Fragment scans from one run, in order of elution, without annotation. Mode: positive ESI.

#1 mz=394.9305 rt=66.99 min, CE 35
vs [50-100%]: 377.3124
s [15-50%]: 376.3679

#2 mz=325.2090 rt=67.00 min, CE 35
vs [50-100%]: 268.2222, 269.1799
s [15-50%]: 307.1647
m [4-15%]: 247.3110

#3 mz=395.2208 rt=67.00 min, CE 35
vs [50-100%]: 377.3431
s [15-50%]: 376.6660

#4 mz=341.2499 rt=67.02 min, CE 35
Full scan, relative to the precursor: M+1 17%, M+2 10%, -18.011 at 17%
vs [50-100%]: 323.2693

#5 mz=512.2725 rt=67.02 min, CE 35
vs [50-100%]: 494.1156
s [15-50%]: 375.2878, 402.1733, 493.4276, 494.9033
m [4-15%]: 261.2831, 279.9940, 322.2457, 341.9926, 343.8484, 384.4466, 386.3267, 387.3446, 439.4644, 452.8021, 453.4219, 466.5280, 477.2239, 489.2535, 492.8137, 497.0862, 502.2523

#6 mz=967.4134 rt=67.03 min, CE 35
vs [50-100%]: 700.7439, 920.9783, 923.8815, 935.0652, 948.7780, 949.8987, 963.2911
s [15-50%]: 448.1530, 789.4385, 806.7289, 817.3456, 892.5723, 894.3373, 895.1230, 896.3566, 928.3932, 931.0421, 939.6096
m [4-15%]: 415.2460, 716.7198, 903.9338

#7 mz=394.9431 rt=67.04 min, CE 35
vs [50-100%]: 377.2993
m [4-15%]: 375.7741

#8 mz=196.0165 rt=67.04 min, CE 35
vs [50-100%]: 138.0268, 154.9390
s [15-50%]: 139.0850, 177.0750
m [4-15%]: 81.0762, 95.0259, 136.9351, 149.1358, 150.9522, 151.9701, 168.0959, 172.8525, 178.1811, 184.1854, 187.0332

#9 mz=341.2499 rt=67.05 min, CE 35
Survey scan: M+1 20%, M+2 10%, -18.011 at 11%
vs [50-100%]: 323.3341

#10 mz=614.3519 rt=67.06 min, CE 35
vs [50-100%]: 596.3406, 597.3540
s [15-50%]: 181.1546, 458.9152, 459.5567, 567.5899, 588.0392, 594.1883, 595.5559, 599.8051
m [4-15%]: 223.1213, 288.3365, 309.1193, 345.9769, 394.2711, 426.2931, 482.1508, 485.2894, 509.5157, 581.3891, 585.5416, 606.2848

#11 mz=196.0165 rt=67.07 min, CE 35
vs [50-100%]: 138.0683, 154.9375
s [15-50%]: 139.0681, 177.0360, 178.0710
m [4-15%]: 88.9709, 95.0499, 149.0056, 152.0556, 153.0904, 161.1230, 172.9031

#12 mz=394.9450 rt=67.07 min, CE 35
vs [50-100%]: 377.3211
s [15-50%]: 376.3421

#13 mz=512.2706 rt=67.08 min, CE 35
vs [50-100%]: 494.3591
s [15-50%]: 177.1750, 361.3785, 453.8095, 466.0101, 467.2008, 470.8485, 493.1406
m [4-15%]: 190.0412, 245.0845, 332.0250, 355.4389, 363.3871, 382.3240, 390.9270, 428.7937, 457.5228, 464.4297, 476.4286, 477.1536, 482.5241, 495.4886

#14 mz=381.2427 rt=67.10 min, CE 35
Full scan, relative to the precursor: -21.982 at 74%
vs [50-100%]: 363.4012
m [4-15%]: 335.1906, 339.9859

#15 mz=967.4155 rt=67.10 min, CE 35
vs [50-100%]: 470.4752, 948.8701, 949.7466
s [15-50%]: 577.0686, 606.6821, 700.2115, 834.3728, 862.8361, 929.3375, 932.2455, 941.8980, 954.0787
m [4-15%]: 444.4313, 729.9245, 763.4379, 936.5204

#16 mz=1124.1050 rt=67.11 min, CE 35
vs [50-100%]: 991.8768, 1104.9563, 1106.6995
s [15-50%]: 752.7208, 879.1613, 971.2898, 1055.1763, 1061.4033, 1077.3518, 1079.8389, 1095.6085
m [4-15%]: 668.2377, 758.0225, 777.9696, 780.2577, 992.8824, 1081.4507

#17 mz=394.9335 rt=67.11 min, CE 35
vs [50-100%]: 377.3015

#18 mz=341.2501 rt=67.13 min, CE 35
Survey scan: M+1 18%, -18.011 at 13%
vs [50-100%]: 325.2804

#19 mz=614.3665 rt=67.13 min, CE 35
vs [50-100%]: 596.2051
s [15-50%]: 568.2333, 575.9288, 595.4684, 597.3434, 605.0760
m [4-15%]: 287.0953, 296.8932, 331.3334, 345.2261, 395.0700, 515.6505, 522.0331, 524.1993, 526.2061, 539.9816, 562.9660, 569.4762, 570.3154, 571.3901, 572.3986, 601.4663

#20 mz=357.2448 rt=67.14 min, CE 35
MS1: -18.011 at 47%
vs [50-100%]: 339.3033
m [4-15%]: 321.3825

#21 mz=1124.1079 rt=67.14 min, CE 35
vs [50-100%]: 1077.5756, 1100.7367, 1108.3062
s [15-50%]: 363.2484, 605.6609, 778.1411, 1036.4304

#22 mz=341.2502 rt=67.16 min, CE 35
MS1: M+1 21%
vs [50-100%]: 325.3119
m [4-15%]: 307.3093, 314.3888, 315.3717

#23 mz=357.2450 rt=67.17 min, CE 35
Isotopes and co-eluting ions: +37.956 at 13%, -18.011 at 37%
vs [50-100%]: 339.3229
m [4-15%]: 321.3959, 340.4189

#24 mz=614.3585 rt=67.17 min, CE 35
vs [50-100%]: 595.6920, 596.4277, 597.2594
s [15-50%]: 459.4832, 467.3651, 518.3946, 521.6893, 549.7518, 568.0601, 569.9487, 573.0251, 578.5151, 590.9921, 594.4174, 612.2065
m [4-15%]: 302.3766, 331.1959, 442.8926, 525.2744, 539.1558, 540.4105, 605.1541

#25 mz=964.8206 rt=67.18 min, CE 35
vs [50-100%]: 898.7043, 919.0911, 924.5089, 931.5659, 946.3802
s [15-50%]: 697.7125, 741.2350, 925.6933, 928.1068, 956.0904
m [4-15%]: 681.6796, 818.3486, 906.3375, 918.0766, 921.6866, 923.3126, 958.6863

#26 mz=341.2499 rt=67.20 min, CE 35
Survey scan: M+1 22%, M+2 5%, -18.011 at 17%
vs [50-100%]: 325.2845
s [15-50%]: 324.3441
m [4-15%]: 314.3276

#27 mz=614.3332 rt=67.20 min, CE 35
vs [50-100%]: 595.3487, 596.3285
s [15-50%]: 265.1071, 296.2881, 330.2498, 335.1677, 387.3276, 401.3445, 456.9940, 479.2333, 539.4456, 567.3751, 568.5528, 586.4437, 592.5717, 597.3319
m [4-15%]: 290.7611, 307.3445, 309.7763, 472.2749, 545.0688, 591.1132

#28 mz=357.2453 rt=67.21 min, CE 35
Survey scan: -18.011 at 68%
vs [50-100%]: 339.3065
m [4-15%]: 321.2623

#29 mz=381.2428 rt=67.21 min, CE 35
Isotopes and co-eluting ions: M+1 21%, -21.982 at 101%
vs [50-100%]: 363.4502
m [4-15%]: 293.0363, 340.1239

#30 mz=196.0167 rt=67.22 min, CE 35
vs [50-100%]: 137.9997, 154.8361
s [15-50%]: 177.0876, 178.1686
m [4-15%]: 109.9951, 136.9766, 139.1048, 151.1284, 151.9761, 153.1130, 184.2272

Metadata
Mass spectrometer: LTQ-FT (Thermo Fisher Scientific)
This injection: blank injection
Project: LC-MS analysis of parsley
